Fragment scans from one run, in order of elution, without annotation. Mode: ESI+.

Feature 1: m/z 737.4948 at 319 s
255.117 45
272.127 42
290.214 41
303.075 39
388.130 57
389.865 46
390.868 41
415.200 40
437.207 44
441.069 35
452.910 39
455.178 41
458.238 41
482.798 42
541.864 44
575.918 45
621.093 42
660.372 36
673.706 37
675.371 44
735.043 37
737.503 999

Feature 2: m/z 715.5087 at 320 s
115.074 450
118.087 341
149.051 333
155.084 325
185.094 316
234.182 308
289.211 416
295.039 400
303.110 400
305.061 450
326.808 383
326.834 375
349.044 291
393.446 300
436.325 341
437.192 999
439.198 291
462.791 350
470.833 350
557.816 366
563.821 325
713.473 333

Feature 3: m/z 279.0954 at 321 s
78.101 343
102.975 423
103.056 335
117.069 445
128.062 583
129.067 853
131.085 306
133.063 321
145.071 408
145.093 314
149.058 314
153.068 314
153.923 335
155.084 904
156.094 357
157.065 379
160.056 328
165.071 481
173.056 620
177.035 306
201.088 999
202.080 350

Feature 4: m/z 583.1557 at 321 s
124.986 77
131.075 88
200.814 79
205.084 70
227.115 82
245.115 366
267.104 77
268.045 79
291.090 72
291.154 82
303.075 999
304.073 319
305.070 457
306.076 122
323.084 74
328.048 70
340.897 81
341.875 89
363.022 74
384.828 81
465.295 89
568.330 76

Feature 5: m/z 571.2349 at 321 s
76.963 63
145.978 55
155.049 70
192.146 63
207.027 57
244.205 54
245.119 67
247.285 95
259.290 54
278.913 52
283.864 70
290.205 71
291.155 999
292.168 122
305.052 74
307.133 52
337.224 63
410.324 57
427.070 76
437.193 118
568.315 82
568.766 54

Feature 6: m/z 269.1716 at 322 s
48.930 343
95.089 359
97.997 445
107.085 679
109.099 679
113.065 359
123.080 414
123.112 390
135.033 406
135.077 414
136.092 406
149.131 976
151.149 999
168.150 429
173.012 421
183.088 437
185.121 351
195.139 359
196.100 382
196.139 500
214.934 429
224.167 351

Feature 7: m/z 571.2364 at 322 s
47.917 255
79.041 296
115.962 248
178.133 324
230.923 282
246.956 282
279.086 248
290.845 269
291.156 999
292.165 303
293.212 234
304.074 276
305.071 255
306.206 262
307.126 344
311.298 344
331.177 296
337.082 241
406.919 234
409.880 255
437.177 482
437.208 255

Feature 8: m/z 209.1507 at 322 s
59.039 322
91.066 457
97.091 398
105.070 279
109.094 339
119.047 262
121.104 305
123.915 245
128.062 330
131.087 381
138.073 254
161.094 347
166.074 406
167.117 245
168.194 347
179.108 948
180.115 440
189.931 262
194.132 381
195.126 254
195.168 305
209.152 999

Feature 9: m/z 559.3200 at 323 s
135.916 455
202.079 455
233.191 433
250.910 544
272.879 577
278.929 377
291.149 999
292.164 466
293.097 455
305.061 433
320.984 444
331.126 511
341.985 511
352.250 377
358.165 611
405.163 400
427.119 377
442.961 455
461.221 477
478.796 433
496.983 411
522.233 533

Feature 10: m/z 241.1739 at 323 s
90.876 425
96.095 226
121.080 292
129.066 149
141.010 177
142.959 193
155.074 243
156.079 248
158.095 226
163.112 215
171.101 999
172.108 287
179.992 260
183.074 243
184.111 210
186.094 199
194.160 232
197.100 182
198.112 221
199.077 226
202.119 166
212.133 204

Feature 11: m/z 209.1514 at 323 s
105.072 510
106.074 428
107.087 510
109.071 387
117.071 510
121.097 326
125.061 540
128.064 540
129.068 367
132.916 479
133.092 387
151.961 469
160.915 377
161.089 530
161.137 469
178.098 489
179.103 622
193.129 357
194.129 642
194.198 347
194.909 510
209.154 999

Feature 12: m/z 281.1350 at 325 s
95.087 263
105.066 315
107.058 205
107.083 292
108.068 304
132.980 275
133.062 999
135.114 210
136.941 158
143.002 205
145.100 245
149.019 263
154.064 386
167.073 240
168.923 222
171.098 175
182.108 327
200.969 175
206.869 199
211.924 210
252.134 240
270.861 134

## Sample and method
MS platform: maXis
Run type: standard
Extract: methanol
Dose: 10 µM
Dataset: NIH Pharmacologically Active Library
Repository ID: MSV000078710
